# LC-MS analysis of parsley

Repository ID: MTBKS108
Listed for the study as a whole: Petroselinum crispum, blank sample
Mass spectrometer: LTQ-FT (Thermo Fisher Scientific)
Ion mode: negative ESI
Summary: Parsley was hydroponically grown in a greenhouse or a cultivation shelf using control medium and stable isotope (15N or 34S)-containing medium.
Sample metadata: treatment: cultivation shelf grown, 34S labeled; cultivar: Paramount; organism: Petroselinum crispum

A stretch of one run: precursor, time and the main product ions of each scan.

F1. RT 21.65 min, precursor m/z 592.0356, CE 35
312.999 | 260
326.004 | 269
334.148 | 192
341.957 | 150
362.203 | 105
392.147 | 340
460.070 | 1000
461.055 | 561
504.248 | 718
548.132 | 889

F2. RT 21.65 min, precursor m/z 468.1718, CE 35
178.869 | 21
339.245 | 189
340.342 | 153
341.191 | 1000
384.126 | 25
386.298 | 59
422.890 | 108
423.993 | 218

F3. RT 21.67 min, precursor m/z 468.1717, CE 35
339.190 | 1000
383.054 | 42
421.968 | 33
438.141 | 42
450.282 | 33

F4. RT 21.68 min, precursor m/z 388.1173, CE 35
340.336 | 63
341.288 | 105
342.149 | 1000

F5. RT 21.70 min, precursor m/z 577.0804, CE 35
192.980 | 82
236.924 | 1000
481.023 | 32
503.524 | 40
533.274 | 55
559.091 | 47

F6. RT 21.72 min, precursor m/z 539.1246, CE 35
199.091 | 664
199.898 | 280
410.246 | 238
411.145 | 210
456.134 | 502
487.100 | 276
494.151 | 526
495.076 | 307
496.060 | 340
522.153 | 1000

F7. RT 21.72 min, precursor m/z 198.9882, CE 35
154.949 | 1000

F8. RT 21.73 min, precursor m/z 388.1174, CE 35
340.163 | 36
341.211 | 118
342.250 | 1000

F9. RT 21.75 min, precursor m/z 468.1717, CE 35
294.077 | 26
339.189 | 1000
382.037 | 30
393.900 | 62
422.478 | 22

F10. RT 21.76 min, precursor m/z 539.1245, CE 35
199.012 | 308
200.030 | 592
273.002 | 164
393.177 | 334
394.204 | 388
408.112 | 195
411.303 | 204
496.059 | 1000
522.071 | 367
531.672 | 296

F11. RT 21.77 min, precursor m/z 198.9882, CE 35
154.952 | 1000

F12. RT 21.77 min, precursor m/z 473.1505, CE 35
309.101 | 438
311.970 | 665
342.055 | 580
367.977 | 817
378.055 | 397
387.305 | 462
402.119 | 1000
428.017 | 739
430.877 | 639
456.213 | 985

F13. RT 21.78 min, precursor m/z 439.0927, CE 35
307.085 | 43
332.915 | 25
335.212 | 187
363.221 | 350
393.095 | 1000
394.383 | 122
395.083 | 330
403.076 | 47
410.475 | 52
411.080 | 195

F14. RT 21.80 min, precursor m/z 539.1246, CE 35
199.039 | 437
393.906 | 876
411.295 | 401
436.049 | 643
466.083 | 327
468.216 | 455
472.328 | 327
496.140 | 1000
504.113 | 300
522.446 | 273

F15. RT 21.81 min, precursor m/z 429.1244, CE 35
191.074 | 30
237.287 | 47
295.214 | 27
296.983 | 52
339.115 | 799
340.207 | 47
341.257 | 93
383.200 | 1000
385.157 | 32
411.097 | 101

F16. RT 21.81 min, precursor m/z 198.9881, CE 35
154.992 | 1000

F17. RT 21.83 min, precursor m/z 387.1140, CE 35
339.232 | 71
340.299 | 427
341.180 | 1000

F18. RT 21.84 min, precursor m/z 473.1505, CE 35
307.034 | 81
343.047 | 139
381.323 | 123
383.058 | 253
385.325 | 114
387.105 | 167
427.083 | 330
429.300 | 129
453.298 | 224
455.331 | 1000

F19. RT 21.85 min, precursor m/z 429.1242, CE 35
191.106 | 57
297.079 | 44
339.180 | 1000
341.179 | 84
367.335 | 47
383.110 | 702
410.271 | 25
411.454 | 46

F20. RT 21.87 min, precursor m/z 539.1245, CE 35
197.098 | 138
199.016 | 1000
273.162 | 272
282.937 | 156
434.902 | 149
455.371 | 504
463.058 | 257
501.286 | 157
503.568 | 509
522.454 | 179

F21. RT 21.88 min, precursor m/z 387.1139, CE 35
339.180 | 66
340.275 | 559
341.271 | 1000

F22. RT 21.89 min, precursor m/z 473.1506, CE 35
133.033 | 163
280.987 | 176
341.161 | 195
343.196 | 143
382.794 | 356
383.419 | 167
425.178 | 205
427.145 | 702
453.202 | 912
455.291 | 1000

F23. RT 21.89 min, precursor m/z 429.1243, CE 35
191.052 | 51
236.922 | 48
297.126 | 52
339.176 | 1000
340.076 | 28
341.153 | 34
383.152 | 767
411.096 | 99

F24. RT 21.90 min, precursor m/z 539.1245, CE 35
154.999 | 281
199.064 | 1000
394.987 | 114
454.142 | 94
481.380 | 391
495.139 | 167
497.202 | 931
503.310 | 64
508.173 | 219
522.754 | 259

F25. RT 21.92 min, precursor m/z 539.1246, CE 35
199.000 | 1000
363.098 | 178
389.266 | 305
393.110 | 184
397.050 | 201
464.225 | 279
493.263 | 265
501.322 | 400
503.501 | 527
521.518 | 637

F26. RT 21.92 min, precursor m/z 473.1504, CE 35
269.090 | 299
342.977 | 278
381.282 | 165
383.152 | 903
386.478 | 309
413.324 | 106
427.057 | 764
429.916 | 162
453.316 | 1000
455.281 | 929

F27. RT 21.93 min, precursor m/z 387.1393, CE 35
339.236 | 47
340.306 | 256
341.195 | 1000

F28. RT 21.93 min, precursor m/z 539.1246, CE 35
154.908 | 68
198.943 | 1000
200.197 | 62
335.143 | 69
354.287 | 134
426.036 | 126
472.992 | 119
495.246 | 251
496.494 | 55
497.120 | 126

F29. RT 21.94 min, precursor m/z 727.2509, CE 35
385.446 | 105
387.131 | 1000
526.703 | 39
533.135 | 61
592.992 | 33
594.901 | 109
628.980 | 61
638.007 | 127
650.799 | 158
680.898 | 112

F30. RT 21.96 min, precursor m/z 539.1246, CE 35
199.000 | 1000
328.051 | 140
389.148 | 458
409.272 | 123
416.242 | 169
446.984 | 144
455.056 | 467
492.983 | 166
494.004 | 110
503.292 | 604

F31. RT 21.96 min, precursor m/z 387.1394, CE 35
339.179 | 47
340.348 | 276
341.195 | 1000

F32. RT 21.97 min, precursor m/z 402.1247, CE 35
246.960 | 300
312.067 | 666
316.252 | 312
329.293 | 344
339.235 | 497
356.312 | 594
357.970 | 523
374.296 | 942
383.655 | 1000
384.286 | 848

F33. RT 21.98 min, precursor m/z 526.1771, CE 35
148.986 | 173
321.351 | 82
322.720 | 105
395.162 | 731
403.309 | 68
421.194 | 81
449.097 | 99
467.000 | 282
483.014 | 1000
509.181 | 212

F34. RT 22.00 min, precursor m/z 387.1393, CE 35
339.168 | 45
340.359 | 304
341.158 | 1000

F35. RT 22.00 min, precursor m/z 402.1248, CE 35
137.886 | 123
177.084 | 140
201.222 | 198
278.984 | 490
312.212 | 140
323.186 | 74
340.115 | 198
342.202 | 206
356.161 | 412
383.929 | 1000

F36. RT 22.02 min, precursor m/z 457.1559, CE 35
232.742 | 218
275.032 | 77
323.220 | 227
333.101 | 138
339.282 | 1000
367.381 | 311
384.959 | 72
393.142 | 200
411.149 | 549
412.934 | 224

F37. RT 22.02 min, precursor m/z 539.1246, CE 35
154.856 | 85
198.972 | 1000
200.199 | 56
394.300 | 58
427.408 | 53
451.028 | 51
481.065 | 246
494.946 | 64
495.690 | 119
497.135 | 117

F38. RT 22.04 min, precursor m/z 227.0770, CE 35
181.073 | 1000
209.156 | 43

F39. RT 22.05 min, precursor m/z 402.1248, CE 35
206.233 | 265
253.029 | 407
272.937 | 138
306.166 | 1000
313.375 | 784
356.303 | 563
358.026 | 909
384.022 | 405

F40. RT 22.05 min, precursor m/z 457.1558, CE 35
233.223 | 109
245.273 | 115
339.178 | 1000
353.040 | 134
358.973 | 175
373.059 | 212
385.698 | 103
411.205 | 927
413.203 | 255
441.189 | 104

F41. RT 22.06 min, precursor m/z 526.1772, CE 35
395.218 | 995
434.488 | 460
435.189 | 177
437.228 | 325
467.159 | 432
481.247 | 622
482.965 | 666
484.260 | 141
503.756 | 211
509.472 | 1000

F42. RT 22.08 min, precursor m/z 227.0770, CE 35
181.131 | 1000
209.144 | 32

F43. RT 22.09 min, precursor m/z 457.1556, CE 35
333.168 | 274
339.385 | 1000
341.218 | 457
383.068 | 765
392.971 | 843
410.856 | 443
411.461 | 308
413.066 | 319
414.028 | 255
426.271 | 328

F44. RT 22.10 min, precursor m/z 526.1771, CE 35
187.116 | 103
339.234 | 80
347.247 | 250
351.141 | 125
395.159 | 1000
411.362 | 98
434.294 | 91
467.212 | 723
483.043 | 800
509.082 | 329

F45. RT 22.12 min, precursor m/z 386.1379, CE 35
339.339 | 171
340.214 | 1000

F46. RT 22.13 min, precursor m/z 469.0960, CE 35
233.143 | 23
287.107 | 37
337.257 | 29
339.177 | 919
381.464 | 22
383.323 | 37
385.045 | 851
422.948 | 1000

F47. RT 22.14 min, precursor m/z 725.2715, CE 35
222.789 | 99
383.092 | 285
385.254 | 369
427.084 | 160
465.331 | 101
485.653 | 206
517.134 | 214
578.937 | 180
696.934 | 100
705.392 | 1000

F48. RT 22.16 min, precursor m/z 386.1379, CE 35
339.170 | 77
340.262 | 1000

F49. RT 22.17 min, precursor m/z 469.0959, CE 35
218.893 | 33
290.862 | 28
293.328 | 28
339.253 | 527
340.203 | 77
385.072 | 1000
415.050 | 29
422.939 | 955
423.680 | 24
450.940 | 60

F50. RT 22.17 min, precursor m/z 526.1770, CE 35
185.964 | 253
245.990 | 298
348.187 | 133
396.300 | 537
397.244 | 69
436.221 | 92
440.167 | 102
450.173 | 99
484.223 | 1000
508.223 | 122

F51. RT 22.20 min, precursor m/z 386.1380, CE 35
297.952 | 21
339.141 | 84
340.172 | 1000

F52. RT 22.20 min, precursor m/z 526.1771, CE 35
185.916 | 120
291.847 | 61
340.948 | 46
394.089 | 1000
435.081 | 107
436.025 | 81
466.080 | 65
480.153 | 170
482.163 | 848
508.568 | 32

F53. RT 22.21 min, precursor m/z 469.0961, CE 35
249.272 | 21
339.157 | 402
385.098 | 517
422.928 | 1000
425.225 | 33
451.484 | 30

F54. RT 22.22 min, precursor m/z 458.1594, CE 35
321.362 | 324
333.349 | 572
339.420 | 345
383.252 | 137
385.132 | 302
412.069 | 212
414.041 | 330
422.005 | 1000
423.098 | 342
441.129 | 93

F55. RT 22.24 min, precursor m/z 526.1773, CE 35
179.056 | 43
300.945 | 55
323.104 | 77
379.398 | 65
392.308 | 46
394.100 | 708
437.992 | 152
480.108 | 51
482.188 | 1000
508.476 | 99

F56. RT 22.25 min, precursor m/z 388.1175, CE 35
340.301 | 24
341.313 | 126
342.231 | 1000

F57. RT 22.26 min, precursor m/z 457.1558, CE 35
237.119 | 681
334.758 | 625
345.077 | 579
370.163 | 459
380.120 | 892
382.404 | 686
412.299 | 532
413.307 | 704
440.002 | 1000
441.193 | 534

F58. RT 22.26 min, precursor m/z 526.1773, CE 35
186.018 | 284
334.324 | 94
361.105 | 183
396.062 | 140
435.440 | 436
450.723 | 121
467.946 | 115
484.232 | 1000
485.260 | 405
511.223 | 163

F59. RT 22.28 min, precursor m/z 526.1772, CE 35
392.317 | 66
394.122 | 545
428.284 | 66
436.170 | 89
440.391 | 42
447.238 | 146
466.002 | 82
480.133 | 71
482.139 | 1000
508.290 | 127

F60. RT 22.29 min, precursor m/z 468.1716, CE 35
210.991 | 50
305.961 | 76
319.950 | 60
329.842 | 67
339.232 | 1000
394.016 | 192
422.034 | 179
423.201 | 30
424.346 | 94
449.310 | 78

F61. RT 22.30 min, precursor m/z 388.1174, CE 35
342.166 | 1000

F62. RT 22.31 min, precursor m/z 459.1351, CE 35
172.098 | 464
295.364 | 227
307.041 | 132
329.038 | 232
333.208 | 151
363.391 | 119
401.347 | 267
413.165 | 360
441.000 | 1000
441.691 | 290

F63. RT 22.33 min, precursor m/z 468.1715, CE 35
196.134 | 51
261.809 | 138
336.114 | 116
339.335 | 1000
383.308 | 418
394.099 | 143
422.175 | 116
424.066 | 167
437.877 | 87
450.275 | 90

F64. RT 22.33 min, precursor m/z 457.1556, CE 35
198.938 | 231
283.325 | 271
331.372 | 326
361.097 | 230
375.201 | 994
399.269 | 403
411.987 | 233
415.076 | 244
416.102 | 365
441.275 | 1000

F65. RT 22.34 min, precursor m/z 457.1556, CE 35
268.237 | 203
296.236 | 481
333.100 | 349
395.186 | 570
396.290 | 443
412.075 | 428
414.263 | 263
422.118 | 1000
440.314 | 182
441.373 | 920

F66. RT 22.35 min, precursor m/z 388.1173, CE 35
340.255 | 32
341.163 | 91
342.180 | 1000

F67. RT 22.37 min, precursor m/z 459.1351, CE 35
287.990 | 357
299.150 | 202
341.250 | 240
375.060 | 632
383.157 | 267
399.225 | 211
406.386 | 296
413.027 | 533
415.129 | 280
441.296 | 1000

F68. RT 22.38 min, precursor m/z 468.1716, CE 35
255.287 | 693
292.039 | 453
304.005 | 93
339.358 | 1000
354.005 | 261
380.063 | 106
381.311 | 146
382.081 | 200
398.776 | 186
406.257 | 213

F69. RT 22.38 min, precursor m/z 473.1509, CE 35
257.143 | 155
305.239 | 74
357.163 | 83
383.312 | 1000
407.119 | 102
412.242 | 83
429.227 | 128
444.810 | 125
456.028 | 190
457.234 | 196

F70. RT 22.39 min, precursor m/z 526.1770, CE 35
185.929 | 290
246.013 | 262
258.166 | 222
396.110 | 600
396.933 | 142
448.318 | 205
468.336 | 280
481.880 | 253
483.984 | 1000
498.198 | 189

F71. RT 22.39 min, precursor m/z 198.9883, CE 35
154.898 | 1000

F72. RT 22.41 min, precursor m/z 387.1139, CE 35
339.320 | 58
340.260 | 326
341.180 | 1000

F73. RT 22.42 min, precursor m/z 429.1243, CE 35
190.807 | 23
237.062 | 40
267.189 | 23
274.056 | 31
297.054 | 44
339.206 | 688
341.264 | 143
371.025 | 30
382.668 | 99
383.296 | 1000

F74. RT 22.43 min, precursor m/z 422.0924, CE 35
260.013 | 28
335.109 | 1000

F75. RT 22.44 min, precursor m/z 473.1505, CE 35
309.270 | 164
383.258 | 1000
412.250 | 117
429.031 | 284
430.473 | 89
439.186 | 166
443.030 | 155
455.386 | 110
456.218 | 204
457.390 | 314

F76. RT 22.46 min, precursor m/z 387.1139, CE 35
339.238 | 43
340.245 | 277
341.167 | 1000

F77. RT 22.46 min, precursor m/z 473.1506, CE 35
341.047 | 193
342.911 | 129
359.308 | 78
383.061 | 224
386.874 | 173
405.234 | 103
427.208 | 1000
453.172 | 251
454.339 | 63
455.305 | 312

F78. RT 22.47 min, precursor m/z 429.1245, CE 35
191.124 | 71
237.112 | 45
265.978 | 52
267.063 | 44
297.072 | 103
310.990 | 30
339.240 | 433
341.238 | 185
383.223 | 1000
411.124 | 71

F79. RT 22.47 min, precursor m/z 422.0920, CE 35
173.090 | 34
259.955 | 52
335.135 | 1000

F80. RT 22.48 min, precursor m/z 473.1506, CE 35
166.182 | 179
323.311 | 277
371.292 | 355
382.322 | 218
383.270 | 926
402.091 | 205
402.948 | 233
439.025 | 143
457.001 | 1000
457.848 | 226

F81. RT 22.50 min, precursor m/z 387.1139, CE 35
339.344 | 52
340.319 | 342
341.276 | 1000

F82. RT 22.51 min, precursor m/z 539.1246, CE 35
199.130 | 617
257.004 | 831
282.272 | 452
335.070 | 520
383.178 | 1000
392.123 | 435
410.119 | 759
459.128 | 510
493.426 | 797
503.301 | 505

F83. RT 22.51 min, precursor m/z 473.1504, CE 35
311.034 | 170
341.126 | 181
342.064 | 89
382.975 | 239
385.354 | 144
395.076 | 309
409.091 | 213
426.978 | 537
453.298 | 522
455.249 | 1000

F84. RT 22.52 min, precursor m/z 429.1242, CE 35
237.005 | 88
266.002 | 42
297.135 | 33
310.919 | 36
339.286 | 893
341.083 | 143
351.412 | 32
355.151 | 71
383.135 | 1000
410.765 | 194

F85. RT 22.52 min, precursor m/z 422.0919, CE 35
173.051 | 40
260.047 | 62
335.107 | 1000
404.053 | 26

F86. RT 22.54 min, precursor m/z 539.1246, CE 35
199.008 | 456
228.151 | 546
273.168 | 228
346.992 | 1000
377.344 | 308
383.306 | 415
407.905 | 328
409.897 | 653
504.568 | 395
521.293 | 287

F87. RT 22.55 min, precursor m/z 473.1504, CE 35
245.154 | 364
341.298 | 247
342.071 | 207
389.006 | 233
413.227 | 297
427.224 | 1000
428.922 | 201
453.052 | 449
455.216 | 463
464.445 | 179

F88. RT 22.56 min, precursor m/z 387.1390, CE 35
339.278 | 47
340.349 | 346
341.159 | 1000

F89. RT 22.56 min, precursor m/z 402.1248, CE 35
171.114 | 173
174.211 | 142
230.934 | 158
245.982 | 173
286.062 | 157
299.881 | 166
303.981 | 274
305.047 | 197
358.247 | 1000
384.385 | 553

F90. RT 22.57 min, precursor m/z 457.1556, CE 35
200.093 | 41
224.035 | 86
288.127 | 149
306.256 | 34
355.078 | 232
384.238 | 173
413.278 | 1000
415.201 | 387
429.461 | 51
441.368 | 212

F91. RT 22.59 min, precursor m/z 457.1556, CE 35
156.926 | 639
280.984 | 829
288.172 | 911
337.990 | 298
341.223 | 572
370.199 | 291
397.309 | 639
398.709 | 816
411.052 | 1000
439.118 | 855

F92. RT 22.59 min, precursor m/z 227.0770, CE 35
180.996 | 1000

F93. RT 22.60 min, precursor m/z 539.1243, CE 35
204.015 | 623
399.174 | 616
410.311 | 310
420.387 | 455
446.986 | 781
449.303 | 370
495.263 | 657
501.255 | 925
503.302 | 1000
521.437 | 507

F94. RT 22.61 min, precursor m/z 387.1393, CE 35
339.245 | 37
340.384 | 244
341.156 | 1000

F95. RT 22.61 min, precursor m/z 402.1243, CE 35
139.143 | 65
212.019 | 66
273.094 | 272
284.173 | 65
306.261 | 48
314.311 | 142
342.217 | 121
358.111 | 1000
383.760 | 662
398.653 | 186

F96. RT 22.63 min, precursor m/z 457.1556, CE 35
257.225 | 199
295.271 | 174
347.265 | 201
356.198 | 162
357.147 | 182
369.100 | 227
384.412 | 823
413.047 | 1000
414.034 | 261
439.465 | 796

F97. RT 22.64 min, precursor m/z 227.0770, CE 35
181.030 | 1000

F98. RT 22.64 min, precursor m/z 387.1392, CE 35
339.163 | 34
340.351 | 299
341.174 | 1000

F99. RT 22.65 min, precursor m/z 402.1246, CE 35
167.926 | 77
175.060 | 119
283.049 | 33
283.993 | 182
297.168 | 150
312.089 | 41
356.138 | 70
358.102 | 1000
384.202 | 310
385.186 | 66

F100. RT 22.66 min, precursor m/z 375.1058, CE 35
199.921 | 32
257.096 | 27
269.074 | 20
331.138 | 43
339.153 | 1000

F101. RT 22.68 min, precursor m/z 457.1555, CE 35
204.907 | 367
232.939 | 255
287.910 | 542
301.030 | 303
353.036 | 720
413.105 | 257
438.872 | 1000

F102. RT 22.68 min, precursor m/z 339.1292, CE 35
161.020 | 81
207.060 | 1000

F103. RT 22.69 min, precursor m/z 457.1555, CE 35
328.097 | 458
341.321 | 390
371.920 | 729
375.018 | 550
412.978 | 1000
416.077 | 760
423.087 | 545
428.414 | 825
429.429 | 673
441.243 | 996

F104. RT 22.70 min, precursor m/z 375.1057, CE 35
200.063 | 40
256.872 | 55
266.821 | 29
286.793 | 33
306.850 | 22
330.977 | 160
339.268 | 1000
357.233 | 27

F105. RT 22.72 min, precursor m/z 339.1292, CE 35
161.005 | 67
207.058 | 1000

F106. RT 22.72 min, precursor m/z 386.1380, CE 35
339.399 | 156
340.211 | 1000

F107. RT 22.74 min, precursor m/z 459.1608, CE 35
191.020 | 445
257.071 | 355
260.895 | 344
327.880 | 183
341.234 | 226
359.964 | 506
371.979 | 207
413.400 | 981
415.065 | 781
440.804 | 1000

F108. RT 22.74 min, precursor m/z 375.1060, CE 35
200.030 | 28
257.128 | 39
286.983 | 47
329.127 | 53
330.888 | 57
339.166 | 1000
356.995 | 28

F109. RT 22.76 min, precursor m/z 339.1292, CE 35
161.035 | 70
207.134 | 1000
233.085 | 21

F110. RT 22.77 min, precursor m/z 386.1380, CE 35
339.167 | 84
340.211 | 1000

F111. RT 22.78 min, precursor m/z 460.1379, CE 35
202.939 | 395
293.168 | 206
341.906 | 700
368.369 | 181
372.110 | 168
399.889 | 562
414.106 | 373
416.074 | 335
416.797 | 1000
442.292 | 451

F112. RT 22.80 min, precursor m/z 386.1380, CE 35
298.105 | 31
339.248 | 118
340.206 | 1000

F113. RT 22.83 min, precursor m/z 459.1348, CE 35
199.816 | 491
275.240 | 191
328.096 | 379
331.376 | 354
334.950 | 232
337.186 | 447
341.213 | 280
415.109 | 1000
415.788 | 370
422.237 | 927

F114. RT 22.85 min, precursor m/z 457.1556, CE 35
262.946 | 228
281.268 | 312
329.005 | 320
340.097 | 650
354.270 | 292
363.232 | 247
414.017 | 1000
414.880 | 228
422.228 | 636
423.121 | 271

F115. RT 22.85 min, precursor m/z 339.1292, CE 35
113.026 | 274
118.900 | 206
131.044 | 117
143.061 | 192
160.950 | 306
179.024 | 1000
207.091 | 737
208.051 | 931
209.165 | 505
296.984 | 114

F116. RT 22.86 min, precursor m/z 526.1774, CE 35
240.081 | 116
304.219 | 126
342.224 | 93
394.255 | 964
395.072 | 221
409.777 | 227
425.049 | 230
480.504 | 98
482.037 | 1000
507.944 | 112

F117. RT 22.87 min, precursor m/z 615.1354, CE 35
254.092 | 148
272.192 | 327
290.014 | 41
306.094 | 105
308.133 | 1000
342.124 | 445
486.235 | 407
497.248 | 60
541.880 | 45
597.031 | 173

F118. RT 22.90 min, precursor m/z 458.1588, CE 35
288.233 | 200
340.186 | 851
344.105 | 107
385.813 | 122
411.964 | 458
414.327 | 301
422.020 | 995
440.302 | 1000
441.301 | 93
